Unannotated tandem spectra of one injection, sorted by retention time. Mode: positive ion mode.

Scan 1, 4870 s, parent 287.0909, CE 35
200.9936; 5,
202.2503; 10,
203.0284; 100,
215.0150; 2

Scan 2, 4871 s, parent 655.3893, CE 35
409.2888; 10,
481.2242; 6,
483.3351; 6,
501.4376; 9,
590.8771; 10,
595.3836; 9,
609.3105; 9,
611.5419; 9,
619.4361; 8,
627.5606; 9,
632.3691; 12,
636.6623; 100,
637.5334; 50,
638.3979; 11

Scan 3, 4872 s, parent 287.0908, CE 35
201.0077; 4,
202.9267; 100

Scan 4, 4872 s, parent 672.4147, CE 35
304.9622; 42,
332.9693; 30,
341.3798; 26,
427.4000; 23,
452.7508; 25,
523.9422; 47,
579.1932; 22,
625.4835; 26,
629.1514; 30,
630.7912; 24,
636.4345; 23,
653.7536; 100,
654.7333; 79,
655.6015; 24

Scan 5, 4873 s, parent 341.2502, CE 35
121.0733; 3,
135.0883; 5,
149.0512; 2,
161.0499; 3,
217.1466; 2,
231.2010; 2,
247.2777; 5,
299.1295; 2,
305.2912; 2,
323.2847; 100

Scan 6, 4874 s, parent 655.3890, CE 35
403.3572; 12,
510.1263; 9,
539.5038; 17,
563.2502; 9,
595.1988; 13,
596.4084; 8,
609.3375; 23,
622.7568; 9,
624.3225; 12,
636.7126; 74,
637.5850; 100,
639.6047; 9,
640.4986; 12,
646.3353; 10

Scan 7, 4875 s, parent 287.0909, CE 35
201.0095; 5,
201.9890; 6,
203.0356; 100

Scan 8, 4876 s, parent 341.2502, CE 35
109.1036; 2,
121.0785; 3,
135.1017; 3,
147.0517; 2,
149.0303; 2,
161.0909; 3,
217.0831; 3,
231.2263; 2,
245.2477; 2,
247.2967; 4,
323.2744; 100

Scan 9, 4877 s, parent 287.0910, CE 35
201.0701; 5,
202.0251; 6,
203.0167; 100,
215.0649; 2

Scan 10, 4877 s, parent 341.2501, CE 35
109.0914; 2,
121.0475; 3,
135.0989; 3,
146.9122; 2,
161.1267; 3,
217.1587; 2,
231.0940; 2,
305.3416; 4,
323.2660; 100

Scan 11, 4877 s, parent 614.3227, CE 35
288.0482; 15,
395.4793; 15,
399.4305; 20,
477.0165; 14,
551.3003; 13,
553.4940; 27,
569.2358; 13,
573.2325; 14,
578.8306; 19,
581.5259; 17,
595.3906; 100,
596.4891; 62,
597.1908; 23,
601.3732; 18

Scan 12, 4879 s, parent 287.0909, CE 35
201.0465; 4,
202.2271; 7,
203.0507; 100

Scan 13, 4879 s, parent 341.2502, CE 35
121.0732; 3,
135.0866; 4,
146.9241; 2,
149.1116; 2,
161.1233; 2,
217.1336; 2,
323.2467; 100

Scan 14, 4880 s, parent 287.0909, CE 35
200.9809; 4,
202.1167; 8,
203.0101; 100,
278.0237; 2

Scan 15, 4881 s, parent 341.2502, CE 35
109.1257; 2,
121.0435; 3,
135.0611; 4,
147.0492; 2,
149.1530; 2,
161.1126; 2,
217.1313; 2,
231.2271; 3,
305.2946; 3,
323.2628; 100

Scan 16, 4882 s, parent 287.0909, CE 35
201.0082; 5,
202.0825; 6,
203.0169; 100,
215.0068; 2,
278.0271; 2

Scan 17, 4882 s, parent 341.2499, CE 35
121.0811; 3,
135.0815; 4,
147.0436; 2,
149.0123; 3,
161.0298; 3,
217.0506; 2,
231.1951; 2,
247.2966; 6,
305.2926; 4,
323.2507; 100

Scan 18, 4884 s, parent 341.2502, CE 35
109.0629; 2,
121.0991; 3,
135.0925; 4,
147.0155; 2,
149.1500; 2,
161.0935; 2,
231.1890; 3,
247.2164; 5,
305.3216; 4,
323.2320; 100

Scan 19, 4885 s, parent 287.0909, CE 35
201.0087; 4,
203.0257; 100,
277.9535; 4,
278.7734; 2

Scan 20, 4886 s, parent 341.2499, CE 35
121.0435; 2,
135.1067; 4,
147.0718; 2,
149.0609; 3,
161.0509; 2,
217.1651; 2,
247.2849; 5,
299.3707; 2,
305.3622; 3,
323.2503; 100,
341.2519; 3

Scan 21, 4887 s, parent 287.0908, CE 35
201.0179; 4,
203.0013; 100,
214.9892; 3,
278.0149; 4

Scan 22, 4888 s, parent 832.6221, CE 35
419.3355; 10,
496.4591; 100

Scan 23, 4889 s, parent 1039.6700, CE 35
502.4638; 41,
520.4324; 100,
534.3213; 5,
703.3575; 17,
980.6003; 3,
995.5588; 3,
1020.5544; 3,
1021.4408; 4

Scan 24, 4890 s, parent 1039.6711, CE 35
502.4720; 51,
520.4191; 100,
534.4783; 8,
703.4528; 15,
744.3468; 2,
903.3073; 3,
982.0074; 2,
1020.9086; 2

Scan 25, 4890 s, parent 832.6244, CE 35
419.4411; 10,
496.4266; 100

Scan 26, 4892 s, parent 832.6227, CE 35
419.3337; 10,
496.4316; 100

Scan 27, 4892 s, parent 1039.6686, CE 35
502.4492; 42,
520.3794; 100,
534.4269; 9,
703.3837; 15

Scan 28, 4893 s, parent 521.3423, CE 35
184.0455; 100,
185.0553; 8,
502.4678; 61,
503.5060; 25

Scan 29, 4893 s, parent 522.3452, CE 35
184.0135; 100,
185.0389; 28,
186.1088; 11,
503.4601; 75,
504.4299; 38

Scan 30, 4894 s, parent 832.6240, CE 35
419.3989; 9,
496.4503; 100

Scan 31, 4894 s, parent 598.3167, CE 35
185.0186; 7,
244.0719; 6,
262.0573; 100,
579.4117; 3,
580.4746; 3

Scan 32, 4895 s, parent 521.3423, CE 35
184.0453; 100,
185.1141; 9,
502.4164; 46,
503.4429; 28

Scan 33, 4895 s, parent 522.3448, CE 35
184.0063; 100,
185.0380; 32,
186.0619; 11,
503.4222; 70,
504.4818; 38

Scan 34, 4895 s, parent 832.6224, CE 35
419.3831; 11,
496.4382; 100

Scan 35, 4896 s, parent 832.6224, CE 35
419.3271; 9,
420.4283; 3,
496.4590; 100,
497.4572; 27

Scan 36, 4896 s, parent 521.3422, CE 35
184.0112; 100,
185.0358; 9,
502.4511; 58,
503.4079; 29

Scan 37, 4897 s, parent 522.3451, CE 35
184.0095; 100,
185.0629; 32,
186.1197; 9,
503.4197; 82,
504.4436; 35

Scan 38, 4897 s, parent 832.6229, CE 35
419.3365; 10,
496.5237; 100

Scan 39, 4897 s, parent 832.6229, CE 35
419.3817; 8,
420.3854; 2,
496.4596; 100,
497.4415; 24

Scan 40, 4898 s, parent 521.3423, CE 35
184.0019; 100,
184.9890; 10,
502.4689; 52,
503.4514; 23

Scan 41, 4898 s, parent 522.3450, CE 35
184.0335; 100,
185.0502; 31,
186.1320; 9,
503.4113; 74,
504.4041; 40

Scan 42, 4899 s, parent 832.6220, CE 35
419.3619; 11,
496.4193; 100

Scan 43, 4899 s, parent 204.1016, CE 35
134.0626; 2,
135.0806; 2,
147.0442; 4,
163.0597; 3,
174.0335; 3,
176.0202; 3,
188.0283; 10,
189.0364; 100

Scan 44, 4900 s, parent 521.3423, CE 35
184.0035; 100,
185.0434; 6,
502.4491; 59,
503.5155; 24

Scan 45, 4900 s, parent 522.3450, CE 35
184.0550; 100,
185.0749; 31,
186.0981; 12,
503.4114; 78,
504.4684; 41

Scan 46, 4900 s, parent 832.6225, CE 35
419.3776; 9,
496.4517; 100

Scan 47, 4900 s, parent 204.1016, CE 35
107.0684; 2,
133.9349; 3,
147.1260; 4,
160.0996; 2,
161.9943; 2,
163.0747; 6,
174.0771; 7,
176.0647; 3,
188.2049; 12,
189.1134; 100

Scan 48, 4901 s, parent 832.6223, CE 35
419.3379; 10,
496.4646; 100

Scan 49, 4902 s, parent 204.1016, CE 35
106.9619; 2,
134.0906; 2,
135.1431; 2,
147.0122; 4,
148.0009; 4,
162.0908; 2,
163.2139; 6,
174.0994; 3,
176.0889; 4,
188.2130; 9,
189.0676; 100

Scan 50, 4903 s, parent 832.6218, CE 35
419.4009; 10,
496.4462; 100

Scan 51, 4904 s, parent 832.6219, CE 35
419.3301; 10,
496.4536; 100

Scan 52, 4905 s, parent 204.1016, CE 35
107.0495; 2,
133.8686; 2,
135.0344; 2,
147.0233; 4,
148.0623; 4,
162.0597; 2,
163.0496; 4,
174.0432; 4,
176.0814; 3,
188.1491; 9,
189.1222; 100

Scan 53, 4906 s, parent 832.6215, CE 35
419.3150; 10,
496.4533; 100

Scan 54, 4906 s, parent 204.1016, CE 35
106.9580; 3,
135.1105; 3,
147.0577; 4,
147.9509; 2,
162.1348; 3,
163.0522; 7,
173.9120; 2,
176.0742; 4,
188.0932; 10,
189.0149; 100

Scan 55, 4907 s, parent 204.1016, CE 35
107.0390; 4,
135.1244; 3,
147.0692; 4,
148.1055; 2,
162.9917; 4,
174.1013; 3,
175.9393; 3,
189.1905; 100

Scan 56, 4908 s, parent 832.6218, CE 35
419.4100; 10,
496.4524; 100

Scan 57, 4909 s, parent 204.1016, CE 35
107.0518; 2,
135.0052; 3,
147.1334; 5,
163.1069; 7,
174.0847; 4,
176.0649; 4,
188.0726; 8,
189.0640; 100

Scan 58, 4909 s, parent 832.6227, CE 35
419.4293; 10,
496.4464; 100

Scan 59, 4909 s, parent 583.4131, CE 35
207.1438; 3,
209.1616; 3,
221.1641; 18,
235.2091; 3,
287.3491; 3,
364.3141; 3,
375.2328; 3,
377.3420; 5,
385.4194; 5,
399.4461; 6,
425.3745; 10,
477.5483; 5,
491.4442; 100,
565.4233; 23

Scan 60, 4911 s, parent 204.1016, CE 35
107.0035; 3,
135.0502; 3,
147.0253; 4,
148.0648; 4,
163.1135; 4,
174.1037; 3,
176.0838; 6,
188.0691; 7,
189.0640; 100

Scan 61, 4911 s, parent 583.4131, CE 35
203.1021; 3,
207.1912; 3,
209.0126; 5,
221.1561; 13,
247.1407; 3,
375.3612; 4,
377.2999; 4,
385.3246; 5,
399.4078; 7,
425.4640; 10,
438.4257; 3,
477.3660; 6,
491.4206; 100,
565.5497; 18

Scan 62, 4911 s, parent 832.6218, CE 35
419.3088; 9,
496.4424; 100

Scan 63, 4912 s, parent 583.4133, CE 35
207.2148; 3,
209.2240; 3,
221.1767; 14,
359.4088; 3,
364.3578; 3,
375.3469; 3,
377.3957; 4,
385.3587; 5,
390.3898; 2,
425.3743; 11,
477.4518; 5,
491.4959; 100,
547.4933; 3,
565.4402; 19

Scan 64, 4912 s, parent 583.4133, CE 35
209.1837; 5,
221.0702; 19,
247.1465; 3,
364.4127; 3,
375.3592; 3,
377.3599; 6,
385.4190; 3,
399.4572; 5,
425.3696; 10,
477.3613; 7,
491.4355; 100,
492.5287; 37,
565.4958; 21,
566.4282; 9

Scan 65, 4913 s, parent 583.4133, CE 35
209.1658; 5,
221.2005; 13,
235.2108; 3,
261.2351; 3,
364.3254; 3,
375.3685; 3,
377.3345; 4,
385.3807; 6,
399.4302; 5,
425.3776; 11,
477.3573; 4,
491.4227; 100,
547.6110; 2,
565.4822; 15

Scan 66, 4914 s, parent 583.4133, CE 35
207.2054; 4,
209.1438; 6,
221.2203; 18,
364.1896; 5,
377.3469; 8,
385.4637; 4,
399.3586; 8,
425.3231; 12,
426.4354; 4,
477.3716; 6,
491.4566; 100,
492.5312; 40,
565.4426; 25,
566.5471; 9

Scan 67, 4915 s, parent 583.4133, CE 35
203.0895; 2,
207.1767; 3,
209.1901; 3,
221.1278; 13,
235.2854; 2,
375.4100; 3,
377.4262; 4,
385.4301; 5,
399.3982; 4,
425.3511; 11,
477.4729; 5,
491.4553; 100,
547.3908; 3,
565.4224; 16

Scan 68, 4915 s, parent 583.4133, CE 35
175.1835; 4,
207.2119; 4,
221.1361; 17,
364.3005; 5,
375.3046; 3,
377.3229; 6,
385.3315; 6,
399.3669; 6,
425.4065; 11,
477.3542; 6,
491.4361; 100,
492.5208; 41,
565.4982; 18,
566.5905; 10

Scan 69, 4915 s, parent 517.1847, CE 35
161.0466; 8,
291.2278; 32,
323.1282; 100,
329.1093; 3,
471.0035; 4,
498.4658; 7,
499.2910; 9

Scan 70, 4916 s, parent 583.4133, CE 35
175.0572; 2,
207.0674; 3,
209.0774; 2,
221.1140; 11,
364.2207; 3,
375.3847; 2,
377.4165; 4,
385.3836; 4,
399.3432; 5,
425.4664; 8,
477.5034; 3,
491.4217; 100,
547.5633; 2,
565.4721; 14

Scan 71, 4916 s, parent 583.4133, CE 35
203.2213; 4,
221.1013; 14,
247.0455; 3,
364.3234; 4,
377.3656; 6,
385.3823; 6,
399.4376; 4,
425.3531; 14,
477.3415; 8,
491.4409; 100,
492.5167; 37,
547.5092; 4,
565.4982; 22,
566.5817; 7

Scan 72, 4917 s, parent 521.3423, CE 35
184.0341; 100,
185.0064; 8,
502.4092; 54,
503.4170; 29

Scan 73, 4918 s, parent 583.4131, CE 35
207.1482; 3,
221.1937; 12,
223.2097; 2,
235.2034; 2,
247.3002; 2,
249.1848; 2,
375.4055; 3,
377.4095; 3,
385.3408; 4,
399.3667; 4,
425.4775; 9,
477.3731; 5,
491.4282; 100,
565.5933; 15

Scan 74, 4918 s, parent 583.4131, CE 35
207.2125; 3,
221.1574; 16,
235.1495; 3,
364.3765; 3,
377.4248; 4,
385.3630; 4,
399.3138; 4,
425.3642; 13,
477.5105; 7,
491.4318; 100,
492.4457; 33,
547.5353; 4,
565.4544; 20,
566.5877; 7

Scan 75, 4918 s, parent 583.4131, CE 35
221.2633; 12,
222.2178; 7,
365.2867; 5,
378.3993; 9,
400.4697; 5,
425.4377; 6,
426.4324; 15,
478.2902; 6,
491.4129; 19,
492.4422; 100,
493.4439; 35,
510.5316; 4,
566.4838; 32,
567.4913; 10

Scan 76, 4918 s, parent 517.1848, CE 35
161.0535; 6,
177.1975; 2,
291.2374; 36,
322.2297; 2,
323.1620; 100,
343.2328; 2,
379.1876; 2,
393.3038; 3,
475.6827; 3,
498.4134; 8,
499.3747; 11,
502.3414; 3,
507.6883; 2

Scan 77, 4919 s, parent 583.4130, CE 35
207.1925; 3,
209.0743; 4,
221.0955; 12,
247.0912; 3,
364.3222; 4,
375.3630; 2,
377.3875; 4,
385.3865; 4,
399.3819; 6,
425.3174; 11,
477.5156; 5,
491.4395; 100,
547.4923; 2,
565.5098; 15

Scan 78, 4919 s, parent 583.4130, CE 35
207.2001; 4,
221.1070; 14,
364.3526; 4,
377.2835; 8,
385.3148; 7,
399.3425; 5,
425.3618; 12,
426.4882; 4,
477.4923; 10,
491.4535; 100,
492.4471; 34,
547.4971; 5,
565.5408; 23,
566.5129; 8

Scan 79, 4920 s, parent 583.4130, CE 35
209.2241; 6,
221.0966; 12,
222.1151; 10,
378.4131; 8,
386.3117; 6,
426.3855; 11,
430.4684; 4,
431.4506; 6,
478.4056; 10,
491.3948; 20,
492.4608; 100,
493.3954; 33,
566.4462; 31,
567.4719; 9

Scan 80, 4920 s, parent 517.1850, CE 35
161.0729; 7,
291.2278; 40,
323.1219; 100,
329.1577; 2,
375.2547; 3,
393.2200; 2,
425.3396; 2,
473.3611; 2,
485.2907; 2,
498.4662; 6,
499.3718; 10,
502.4173; 2

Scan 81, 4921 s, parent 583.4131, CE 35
207.1826; 3,
209.0510; 4,
221.0512; 12,
235.2440; 3,
247.2479; 3,
364.3082; 3,
377.3825; 4,
385.4530; 4,
399.4020; 6,
425.4844; 9,
438.4224; 2,
477.4548; 4,
491.4421; 100,
565.6044; 10

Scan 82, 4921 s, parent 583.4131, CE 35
203.1836; 3,
207.2147; 4,
209.1100; 4,
221.0813; 18,
375.2979; 4,
377.2483; 6,
385.4156; 5,
399.4133; 5,
425.4217; 12,
477.3522; 6,
491.4453; 100,
492.5327; 30,
565.5013; 20,
566.5497; 7

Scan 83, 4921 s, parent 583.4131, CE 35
221.0178; 13,
222.2330; 11,
377.4305; 6,
378.3868; 7,
400.4520; 5,
425.4728; 7,
426.4224; 11,
444.1431; 5,
478.3676; 6,
491.6682; 24,
492.4641; 100,
493.5707; 44,
566.4688; 37,
567.4902; 9

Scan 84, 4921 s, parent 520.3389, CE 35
184.0462; 100,
502.4096; 65

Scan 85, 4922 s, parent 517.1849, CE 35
161.0984; 10,
177.1117; 5,
291.1676; 28,
321.0683; 4,
323.0910; 100,
329.0611; 3,
345.2946; 4,
424.9226; 4,
471.2482; 4,
480.5245; 4,
481.2004; 5,
489.2182; 3,
498.4533; 12,
499.3471; 21

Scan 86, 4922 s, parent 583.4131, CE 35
203.1126; 2,
207.2219; 2,
209.1194; 3,
221.1649; 10,
364.1877; 3,
375.3995; 3,
377.3551; 3,
385.3159; 4,
399.3239; 6,
425.4034; 9,
430.4347; 2,
477.3984; 5,
491.4532; 100,
565.5674; 15

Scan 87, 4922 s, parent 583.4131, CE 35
209.1668; 5,
221.1836; 16,
235.2194; 4,
377.3334; 6,
385.3737; 3,
399.3856; 3,
425.3716; 12,
426.3492; 4,
477.4617; 4,
491.4465; 100,
492.4649; 34,
509.4515; 3,
565.4734; 18,
566.5194; 8

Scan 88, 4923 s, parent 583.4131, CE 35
220.9879; 16,
222.1940; 13,
247.2221; 6,
377.3200; 5,
378.3469; 5,
386.3849; 6,
400.4278; 5,
426.3409; 8,
478.3641; 7,
492.4490; 100,
493.5095; 39,
548.5555; 5,
566.4872; 41,
567.4324; 11

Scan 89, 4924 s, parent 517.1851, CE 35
161.0053; 8,
291.1401; 42,
323.1772; 100,
329.2163; 4,
369.3528; 5,
387.2029; 5,
392.9398; 6,
425.5138; 5,
457.5536; 5,
459.4677; 4,
485.3152; 5,
498.4378; 12,
499.4254; 31,
501.2546; 5

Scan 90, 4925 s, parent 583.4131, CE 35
207.1719; 3,
209.2140; 3,
221.2483; 15,
247.1859; 2,
331.3835; 2,
364.2312; 4,
377.3111; 5,
385.3926; 4,
399.3752; 5,
425.4048; 9,
477.4514; 5,
491.4952; 100,
547.6521; 2,
565.5625; 13

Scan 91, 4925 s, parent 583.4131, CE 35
209.1915; 5,
221.0575; 16,
375.3966; 5,
377.2563; 7,
385.3580; 4,
399.3394; 5,
425.3356; 11,
426.3772; 4,
477.4061; 6,
491.4274; 100,
492.4083; 36,
547.5093; 4,
565.4418; 20,
566.4716; 9

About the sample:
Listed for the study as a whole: Petroselinum crispum, blank sample
Acquired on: LTQ-FT (Thermo Fisher Scientific)
Sample: cultivar: Paramount; treatment: cultivation shelf grown; organism: Petroselinum crispum
Study: LC-MS analysis of parsley
Repository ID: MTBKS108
